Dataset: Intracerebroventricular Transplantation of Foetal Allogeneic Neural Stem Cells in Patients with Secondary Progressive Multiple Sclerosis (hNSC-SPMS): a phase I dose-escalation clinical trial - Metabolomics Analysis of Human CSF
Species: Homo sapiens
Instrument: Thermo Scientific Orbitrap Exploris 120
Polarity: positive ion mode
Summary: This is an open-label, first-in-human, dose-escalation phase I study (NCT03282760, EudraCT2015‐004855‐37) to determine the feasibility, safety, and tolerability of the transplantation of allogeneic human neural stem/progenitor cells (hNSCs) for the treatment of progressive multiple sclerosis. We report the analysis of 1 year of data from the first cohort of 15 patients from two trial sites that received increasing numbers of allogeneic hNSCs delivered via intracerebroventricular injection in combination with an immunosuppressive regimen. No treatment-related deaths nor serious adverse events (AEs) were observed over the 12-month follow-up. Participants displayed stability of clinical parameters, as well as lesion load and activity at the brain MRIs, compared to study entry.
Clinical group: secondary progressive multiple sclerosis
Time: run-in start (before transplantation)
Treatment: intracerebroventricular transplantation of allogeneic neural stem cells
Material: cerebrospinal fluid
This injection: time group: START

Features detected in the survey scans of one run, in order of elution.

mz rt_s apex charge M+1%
590.8874 38 7.0e5 1 38
140.0683 38 6.3e5 - -
714.8629 38 5.4e5 2 47
782.8504 38 5.4e5 2 54
205.9577 38 4.6e5 - -
402.9024 38 4.3e5 - -
470.8899 38 3.4e5 - -
538.8774 38 3.0e5 - -
674.8521 38 2.5e5 - -
727.8639 38 2.3e5 1 60
426.9173 38 2.3e5 - -
795.8515 38 1.8e5 - -
863.8386 38 1.8e5 1 66
358.9300 38 1.6e5 - -
802.8361 38 1.2e5 - -
152.9471 38 4.0e5 - -
722.8518 38 2.8e5 - -
749.3576 38 2.6e5 - -
858.8259 38 2.6e5 - -
606.8650 38 2.5e5 1 27
742.8395 38 2.2e5 - -
756.8449 38 2.1e5 2 78
681.3701 38 2.1e5 - -
824.8326 38 2.1e5 - -
654.8639 38 1.8e5 - -
892.8195 38 1.7e5 2 101
840.3416 38 1.7e5 - -
953.3198 38 1.6e5 - -
810.8272 38 1.6e5 - -
146.1652 38 1.5e5 - -
304.8947 38 1.3e5 - -
156.0421 38 1.2e5 - -
952.8194 39 8.2e5 1 38
658.3742 39 5.1e5 - -
850.8378 39 4.1e5 2 73
365.1935 39 3.9e5 - -
817.3453 39 2.3e5 - -
885.3327 39 2.2e5 - -
926.8139 39 2.0e5 - -
589.8857 39 1.9e5 - -
467.1022 39 1.4e5 - -
960.8071 39 1.2e5 - -
791.3400 39 1.2e5 - -
181.0835 39 9.2e4 - -
699.8546 39 9.0e5 - -
929.8230 39 8.9e5 1 44
635.3782 39 8.0e5 - -
628.8594 39 7.9e5 - -
760.3554 39 7.8e5 2 69
873.3342 39 7.7e5 - -
623.8792 39 7.7e5 2 41
794.3490 39 7.4e5 2 96
846.8254 39 7.1e5 - -
726.3619 39 6.9e5 2 118
835.8295 39 6.8e5 - -
907.3278 39 6.7e5 2 141
869.8233 39 6.6e5 - -
764.8336 39 6.5e5 - -
692.3678 39 6.4e5 2 62
963.8164 39 6.2e5 1 44
828.3429 39 5.9e5 2 70
862.3363 39 5.7e5 2 119
941.3217 39 5.4e5 - -
631.8677 39 5.1e5 - -
896.3304 39 4.8e5 2 77
832.8215 39 4.4e5 - -
930.3242 39 4.2e5 2 94
191.0767 39 4.1e5 - -
937.8103 39 3.9e5 - -
900.8088 39 3.8e5 - -
635.1474 39 3.4e5 1 47
964.3178 39 3.0e5 2 92
790.8387 39 2.8e5 - -
918.8253 39 2.8e5 2 69
321.2401 39 2.4e5 - -
178.0587 39 2.4e5 - -
688.8580 39 2.3e5 - -
715.8631 39 2.2e5 - -
745.3465 39 2.2e5 2 92
802.3373 39 1.9e5 - -
666.3626 39 1.8e5 - -
337.0751 39 1.6e5 - -
319.2245 39 1.4e5 - -
122.0578 39 1.2e5 - -
463.0264 39 1.1e5 - -
263.0562 39 9.7e4 - -
718.8380 39 8.5e5 - -
665.8613 39 7.9e5 - -
582.8630 39 7.8e5 - -
801.8360 39 7.7e5 - -
642.8632 39 7.6e5 - -
650.8505 39 7.4e5 - -
310.9129 39 7.4e5 - -
135.0030 39 7.3e5 - -
914.8131 39 7.0e5 - -
270.9777 39 6.9e5 - -
880.8194 39 6.2e5 - -
293.2087 39 6.0e5 - -
903.8167 39 5.7e5 - -
601.3845 39 5.5e5 2 60
786.8254 39 5.3e5 - -
854.8122 39 5.3e5 - -
174.9380 39 5.0e5 - -
948.8067 39 4.9e5 - -
185.0420 39 3.7e5 - -
608.8695 39 3.7e5 - -
244.9236 39 3.6e5 - -
411.0938 39 3.1e5 - -
847.3276 39 3.1e5 - -
327.0516 39 3.1e5 - -
707.1694 39 3.0e5 1 51
441.1887 39 3.0e5 - -
381.2976 39 2.9e5 - -
711.3525 39 2.8e5 2 104
597.8738 39 2.7e5 - -
169.0948 39 2.0e5 - -
291.1931 39 1.9e5 - -
677.3592 39 1.9e5 - -
383.2042 39 1.7e5 - -
176.1223 39 1.7e5 - -
166.0475 39 1.6e5 - -
406.9528 39 1.4e5 - -
633.1506 39 7.9e5 - -
286.9072 40 8.8e5 - -
200.0407 40 3.1e5 - -
287.0704 40 2.8e5 - -
714.6720 40 7.1e5 - -
234.8938 40 6.6e5 - -
150.9323 40 5.2e5 - -
224.8648 40 8.1e5 - -
340.7822 40 7.0e5 - -
338.7851 40 4.4e5 - -
634.1509 40 3.9e5 - -
575.1056 40 1.7e5 - -
398.7409 40 8.5e5 - -
98.9190 40 8.2e5 - -
554.6458 40 8.0e5 - -
456.6996 40 7.2e5 - -
400.7381 40 5.9e5 - -
188.1756 40 4.5e5 - -
142.9006 40 4.3e5 - -
374.9451 40 1.6e5 - -
259.0277 40 1.5e5 - -
786.4370 41 9.0e5 - -
504.6293 41 8.6e5 - -
724.4841 41 8.5e5 - -
778.4486 41 8.3e5 - -
722.4874 41 8.1e5 - -
506.6264 41 7.9e5 - -
330.7534 41 7.9e5 - -
366.9132 41 7.6e5 - -
364.9161 41 7.4e5 - -
544.6170 41 7.3e5 - -
156.0767 41 7.2e5 - -
662.5315 41 7.0e5 - -
386.7148 41 7.0e5 - -
450.6647 41 6.5e5 - -
424.8719 41 6.4e5 - -
378.7292 41 6.2e5 - -
225.0345 41 5.5e5 - -
562.5882 41 5.4e5 - -
482.8303 41 5.4e5 - -
328.7563 41 5.4e5 - -
274.7918 41 5.1e5 - -
308.9546 41 4.9e5 - -
444.6737 41 4.9e5 - -
508.6235 41 4.6e5 - -
316.9863 41 4.3e5 - -
540.7892 41 4.0e5 - -
600.7449 41 3.8e5 - -
898.3599 41 3.6e5 - -
250.9959 41 3.6e5 - -
480.8335 41 3.6e5 - -
484.8277 41 3.5e5 - -
212.8390 41 3.4e5 - -
426.8689 41 3.3e5 - -
214.8360 41 3.3e5 - -
542.7864 41 3.1e5 - -
538.7920 41 2.7e5 - -
368.9102 41 2.6e5 - -
504.8716 41 2.6e5 - -
658.7059 41 2.4e5 - -
656.7063 41 2.0e5 - -
502.8745 41 2.0e5 - -
544.7834 41 1.9e5 - -
328.9986 41 1.8e5 - -
170.9698 41 1.8e5 - -
602.7420 41 1.8e5 - -
120.0656 41 8.8e5 - -
610.7600 41 8.1e5 - -
152.0318 41 7.8e5 - -
612.7571 41 7.6e5 - -
844.5912 41 7.0e5 - -
164.0294 41 6.8e5 - -
672.7129 41 6.7e5 - -
846.5885 41 6.3e5 - -
786.6330 41 5.3e5 - -
726.6772 41 5.2e5 - -
550.8045 41 5.1e5 - -
145.0491 41 4.9e5 - -
608.7630 41 4.5e5 - -
614.7541 41 4.5e5 - -
730.6717 41 4.5e5 - -
422.8747 41 4.4e5 - -
90.0550 41 3.1e5 - -
176.1029 41 2.9e5 - -
556.7953 41 2.6e5 - -
189.1345 41 2.5e5 - -
512.8139 41 2.0e5 - -
716.6648 41 1.8e5 - -
221.0630 41 1.0e5 - -
261.0111 41 8.9e5 - -
380.9225 41 8.8e5 - -
152.0220 41 7.4e5 - -
554.7984 41 6.2e5 - -
499.0333 41 5.9e5 - -
119.0897 41 5.1e5 - -
616.9478 41 5.0e5 - -
160.0968 41 4.1e5 - -
614.9507 41 3.8e5 - -
436.8840 41 3.3e5 - -
87.0805 41 2.8e5 - -
103.0392 41 2.6e5 - -
263.0082 41 2.5e5 - -
429.0624 41 1.8e5 - -
604.9355 41 1.3e5 - -
732.8651 41 1.2e5 - -
316.1115 42 7.5e5 - -
127.0391 42 5.4e5 - -
184.0943 42 4.3e5 - -
501.0304 42 4.2e5 - -
231.1451 42 3.8e5 - -
211.0187 42 2.9e5 - -
276.1189 42 2.8e5 - -
129.0660 42 2.4e5 - -
117.0548 42 2.0e5 - -
87.0442 42 2.0e5 - -
618.9447 42 2.0e5 - -
99.0443 42 1.4e5 - -
85.0285 42 1.3e5 - -
101.0963 42 1.2e5 - -
391.0910 42 7.7e4 - -
249.1557 42 7.0e5 - -
332.0952 42 4.9e5 - -
310.1132 42 4.0e5 - -
263.1462 42 3.6e5 - -
245.1356 42 3.5e5 - -
170.0326 42 2.9e5 - -
354.0771 42 2.8e5 - -
133.0739 42 2.2e5 - -
156.0421 42 1.6e5 - -
292.1026 42 1.4e5 - -
365.1055 42 1.2e5 - -
412.0359 42 8.5e4 - -
220.0691 42 6.0e5 - -
263.0737 42 5.9e5 - -
187.0577 42 5.6e5 - -
235.0788 42 2.3e5 - -
266.0747 42 2.0e5 - -
129.0545 42 1.8e5 - -
233.0631 42 1.7e5 - -
131.1180 42 1.7e5 - -
579.1714 42 1.6e5 - -
277.0893 42 7.3e4 - -
230.1862 42 8.5e5 - -
141.0183 42 6.8e5 - -
256.0927 42 6.2e5 - -
212.1030 42 5.1e5 - -
257.0743 42 3.8e5 - -
417.0616 42 3.3e5 - -
129.0183 42 2.4e5 - -
111.0554 42 1.9e5 - -
143.0815 42 1.5e5 - -
251.0137 42 1.3e5 - -
186.0761 42 1.0e5 - -
190.0710 42 8.4e4 - -
125.0710 42 7.7e4 - -
218.1386 43 8.5e5 - -
211.0689 43 8.4e5 - -
72.0807 43 8.1e5 - -
276.1441 43 7.9e5 - -
267.0587 43 7.1e5 - -
148.0604 43 6.9e5 - -
439.0435 43 6.8e5 1 12
384.1156 43 6.4e5 - -
283.1399 43 6.2e5 - -
245.0768 43 5.9e5 - -
252.9720 43 5.6e5 - -
153.0407 43 4.8e5 - -
232.1543 43 4.3e5 - -
291.0699 43 4.2e5 - -
158.1175 43 4.1e5 - -
314.0846 43 4.0e5 - -
274.0921 43 3.9e5 - -
171.1127 43 3.7e5 - -
144.9822 43 3.5e5 - -
224.1280 43 3.5e5 - -
153.0658 43 3.3e5 - -
157.0971 43 3.2e5 - -
148.0427 43 3.2e5 - -
278.9618 43 3.1e5 - -
194.1175 43 3.1e5 - -
242.9855 43 2.9e5 - -
349.0615 43 2.8e5 - -
173.0420 43 2.8e5 - -
94.0653 43 2.7e5 - -
152.0473 43 2.5e5 - -
102.1279 43 2.4e5 - -
189.0733 43 2.1e5 - -
186.1124 43 2.0e5 - -
115.0504 43 1.8e5 - -
156.0767 43 1.7e5 - -
113.0347 43 1.7e5 - -
263.0163 43 1.4e5 - -
106.0500 43 1.4e5 - -
270.9581 43 1.4e5 - -
133.0496 43 1.3e5 - -
226.0450 43 1.2e5 - -
273.0483 43 1.1e5 - -
172.1331 43 1.1e5 - -
108.0810 43 1.1e5 - -
168.0641 43 1.1e5 - -
156.1019 43 9.5e4 - -
212.0430 43 9.3e4 - -
180.1018 43 8.6e4 - -
280.9585 43 7.2e4 - -
199.1805 43 7.0e4 - -
128.9043 43 6.3e4 - -
190.9926 43 6.1e4 - -
300.2614 43 5.7e4 - -
448.1167 43 4.7e4 - -
120.0809 43 5.9e5 - -
250.0379 43 5.1e5 - -
316.9387 43 4.5e5 - -
242.9828 43 2.9e5 - -
102.0551 43 2.7e5 - -
151.0965 43 2.3e5 - -
90.5259 43 1.9e5 - -
210.0501 43 1.9e5 - -
146.0812 43 1.5e5 - -
143.0339 43 1.2e5 - -
318.9358 43 1.0e5 - -
76.0393 43 1.0e5 - -
265.0232 43 1.0e5 - -
231.0839 43 9.7e4 - -
344.2149 43 8.5e4 - -
182.9850 43 7.7e4 - -
87.0918 43 7.4e4 - -
191.9621 43 6.8e4 - -
110.0602 43 5.5e4 - -
101.1075 43 5.3e4 - -
170.1175 43 5.0e4 - -
135.0029 43 5.8e5 - -
84.0445 43 5.6e5 - -
132.9873 43 3.8e5 - -
477.1464 43 3.2e5 - -
172.9769 43 2.8e5 - -
233.9821 43 1.4e5 - -
128.0707 43 1.3e5 - -
272.0198 43 1.1e5 - -
151.0353 43 1.0e5 - -
158.0811 43 7.7e4 - -
373.0248 43 5.5e4 - -
176.0294 43 4.8e4 - -
233.0785 43 4.7e4 - -
383.1159 43 4.3e5 - -
219.0265 43 3.8e5 - -
265.9980 43 2.5e5 - -
299.2581 43 2.1e5 - -
253.2162 43 1.5e5 - -
230.0213 43 1.5e5 - -
297.2424 43 1.4e5 - -
594.1584 43 8.9e4 - -
188.0706 43 7.9e4 - -
441.1886 43 7.1e4 - -
175.0899 43 6.9e4 - -
380.9226 43 6.7e4 - -
405.1067 43 6.7e4 - -
301.9746 43 5.9e4 - -
170.9698 43 5.6e4 - -
240.1805 44 1.2e5 - -
285.2424 44 1.1e5 - -
374.7351 44 9.8e4 - -
267.9951 44 9.1e4 - -
492.8459 44 9.0e4 - -
316.7765 44 7.7e4 - -
432.6938 44 7.1e4 - -
656.2264 44 4.6e4 - -
583.2079 44 4.4e4 - -
256.8207 44 3.2e5 - -
181.0717 44 2.0e5 - -
372.7380 44 1.3e5 - -
314.7794 44 1.2e5 - -
667.1770 44 1.0e5 1 60
312.7823 44 7.5e4 - -
430.6968 44 6.2e4 - -
370.7409 44 5.7e4 - -
239.1489 44 3.1e5 - -
478.1462 44 1.0e5 - -
205.0971 44 8.9e4 - -
